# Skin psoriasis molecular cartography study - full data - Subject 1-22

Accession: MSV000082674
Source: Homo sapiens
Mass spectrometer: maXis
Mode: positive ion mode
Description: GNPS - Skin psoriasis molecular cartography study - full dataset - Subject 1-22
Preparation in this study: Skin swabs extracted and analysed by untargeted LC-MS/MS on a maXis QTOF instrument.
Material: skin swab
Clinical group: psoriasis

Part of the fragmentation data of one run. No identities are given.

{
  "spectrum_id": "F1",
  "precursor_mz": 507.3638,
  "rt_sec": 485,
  "peakList": {"100.1104": 6,"101.0723": 6,"123.1190": 7,"136.0827": 4,"146.0915": 5,"173.1256": 4,"189.0865": 4,"195.0899": 5,"198.1525": 3,"206.1204": 5,"311.2903": 19,"312.2867": 8,"332.9753": 7,"339.2933": 5,"446.3697": 5,"472.3716": 3,"483.0015": 5,"489.3010": 5,"504.3678": 5,"504.4129": 6,"505.3535": 9,"507.3636": 100}
}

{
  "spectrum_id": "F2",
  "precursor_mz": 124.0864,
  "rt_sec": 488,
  "peakList": {"84.0449": 5,"124.0873": 100}
}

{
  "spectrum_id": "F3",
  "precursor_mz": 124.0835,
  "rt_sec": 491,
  "peakList": {"96.0769": 3,"107.0594": 3,"108.0681": 2,"124.0867": 100}
}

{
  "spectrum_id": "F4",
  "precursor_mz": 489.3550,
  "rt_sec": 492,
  "peakList": {"106.0719": 8,"192.1344": 4,"199.1044": 6,"209.1154": 8,"233.1119": 100,"234.1178": 11,"236.1191": 6,"251.1231": 7,"347.2343": 6,"403.1846": 7,"453.3374": 7,"470.3887": 5,"487.2031": 6,"487.3454": 16,"489.3520": 94}
}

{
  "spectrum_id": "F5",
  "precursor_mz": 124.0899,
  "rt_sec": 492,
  "peakList": {"123.0891": 8,"123.1124": 1,"124.0369": 16,"124.0869": 100}
}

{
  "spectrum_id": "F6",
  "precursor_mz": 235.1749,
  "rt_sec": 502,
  "peakList": {"86.0991": 18,"150.0802": 13,"186.8901": 6,"191.0927": 12,"191.1210": 8,"207.1095": 14,"235.1785": 100}
}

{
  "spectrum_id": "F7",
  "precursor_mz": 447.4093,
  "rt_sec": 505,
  "peakList": {"125.1312": 12,"133.0825": 10,"157.1177": 9,"168.0390": 5,"178.1102": 18,"194.2002": 14,"195.1202": 100,"196.1247": 8,"255.1301": 15,"277.2980": 16,"429.1997": 22,"444.3901": 15,"445.3620": 8,"447.4089": 40}
}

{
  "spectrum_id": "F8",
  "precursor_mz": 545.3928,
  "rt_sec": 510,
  "peakList": {"115.0773": 4,"117.0887": 4,"125.0805": 3,"166.1028": 4,"185.1134": 15,"207.1785": 3,"261.1412": 5,"263.2342": 3,"265.0811": 41,"266.0833": 6,"287.1722": 6,"289.2564": 3,"293.1472": 4,"333.9614": 4,"348.2514": 4,"405.2391": 28,"407.2530": 3,"431.3716": 4,"442.2952": 4,"529.3952": 3,"543.4032": 7,"545.3950": 100}
}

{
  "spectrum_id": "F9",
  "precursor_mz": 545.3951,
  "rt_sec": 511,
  "peakList": {"101.0714": 3,"126.0996": 3,"146.9839": 3,"185.1139": 12,"186.0841": 2,"186.1118": 2,"199.0936": 2,"241.9637": 2,"251.0596": 2,"265.0779": 25,"266.0832": 4,"405.2381": 19,"406.2531": 6,"419.3096": 2,"439.3242": 2,"447.2914": 2,"458.3146": 2,"527.3162": 2,"543.3175": 2,"543.3625": 2,"543.4097": 7,"545.3945": 100}
}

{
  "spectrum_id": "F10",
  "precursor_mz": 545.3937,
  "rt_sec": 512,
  "peakList": {"117.0903": 2,"125.0874": 2,"130.1577": 2,"146.9796": 2,"185.1119": 14,"186.1139": 2,"265.0119": 2,"265.0784": 40,"266.0888": 3,"266.1385": 2,"266.2141": 2,"292.2465": 2,"333.2666": 2,"354.2305": 2,"405.2361": 39,"406.2397": 10,"407.2545": 2,"509.4233": 2,"525.1064": 3,"526.4088": 2,"543.3763": 2,"545.3917": 100}
}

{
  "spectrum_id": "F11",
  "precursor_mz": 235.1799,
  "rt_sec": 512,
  "peakList": {"86.0967": 17,"192.0753": 4,"218.8908": 3,"235.1778": 100}
}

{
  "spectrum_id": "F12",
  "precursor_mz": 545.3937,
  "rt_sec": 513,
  "peakList": {"185.1132": 6,"247.0643": 1,"265.0803": 24,"266.0808": 2,"405.2378": 22,"406.2422": 6,"545.3939": 100}
}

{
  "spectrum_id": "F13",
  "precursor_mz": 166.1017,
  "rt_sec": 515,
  "peakList": {"85.0308": 28,"123.0895": 23,"124.0865": 100,"125.0788": 30,"148.0833": 22,"161.9539": 23}
}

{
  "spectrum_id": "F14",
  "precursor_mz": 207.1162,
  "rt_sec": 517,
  "peakList": {"148.0885": 40,"165.0737": 18,"165.1123": 100,"166.0982": 43,"189.0790": 20,"190.0994": 14}
}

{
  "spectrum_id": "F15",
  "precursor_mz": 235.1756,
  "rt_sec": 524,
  "peakList": {"86.0956": 14,"192.0864": 4,"235.1789": 100}
}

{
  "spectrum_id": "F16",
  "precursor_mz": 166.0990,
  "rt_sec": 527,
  "peakList": {"84.0436": 6,"124.0861": 29,"125.0691": 7,"125.0822": 8,"148.0897": 10,"166.0972": 100}
}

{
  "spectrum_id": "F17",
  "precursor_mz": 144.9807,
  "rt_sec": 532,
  "peakList": {"85.0447": 18,"101.0683": 8,"102.0761": 12,"104.0442": 69,"121.9666": 97,"131.9642": 31,"144.9843": 100}
}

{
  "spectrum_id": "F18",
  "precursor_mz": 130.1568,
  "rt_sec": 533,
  "peakList": {"130.0576": 58,"130.0951": 22,"130.1247": 9,"130.1594": 100}
}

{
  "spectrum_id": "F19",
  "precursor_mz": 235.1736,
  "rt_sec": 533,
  "peakList": {"86.0966": 100}
}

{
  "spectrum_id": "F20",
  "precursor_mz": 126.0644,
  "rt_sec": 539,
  "peakList": {"125.0858": 86,"126.0017": 5,"126.0234": 5,"126.0654": 100}
}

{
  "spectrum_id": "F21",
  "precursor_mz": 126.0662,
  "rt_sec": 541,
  "peakList": {"85.0776": 8,"126.0666": 100}
}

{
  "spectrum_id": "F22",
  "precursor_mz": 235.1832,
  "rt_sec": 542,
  "peakList": {"86.0957": 19,"111.0819": 7,"168.0443": 4,"175.0729": 3,"192.1083": 6,"235.1800": 100}
}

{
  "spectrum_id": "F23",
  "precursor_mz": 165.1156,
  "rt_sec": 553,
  "peakList": {"84.0457": 10,"124.0855": 91,"148.0868": 21,"165.1121": 100}
}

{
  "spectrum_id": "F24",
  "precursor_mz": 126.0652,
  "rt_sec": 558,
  "peakList": {"110.0980": 8,"124.0870": 8,"126.0677": 100}
}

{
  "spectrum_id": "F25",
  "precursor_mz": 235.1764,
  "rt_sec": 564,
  "peakList": {"85.0455": 4,"86.0974": 21,"87.0987": 5,"148.9131": 2,"175.0365": 5,"211.9993": 5,"235.1801": 100}
}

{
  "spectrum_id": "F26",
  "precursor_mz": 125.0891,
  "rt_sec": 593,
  "peakList": {"107.0593": 100,"116.9737": 98}
}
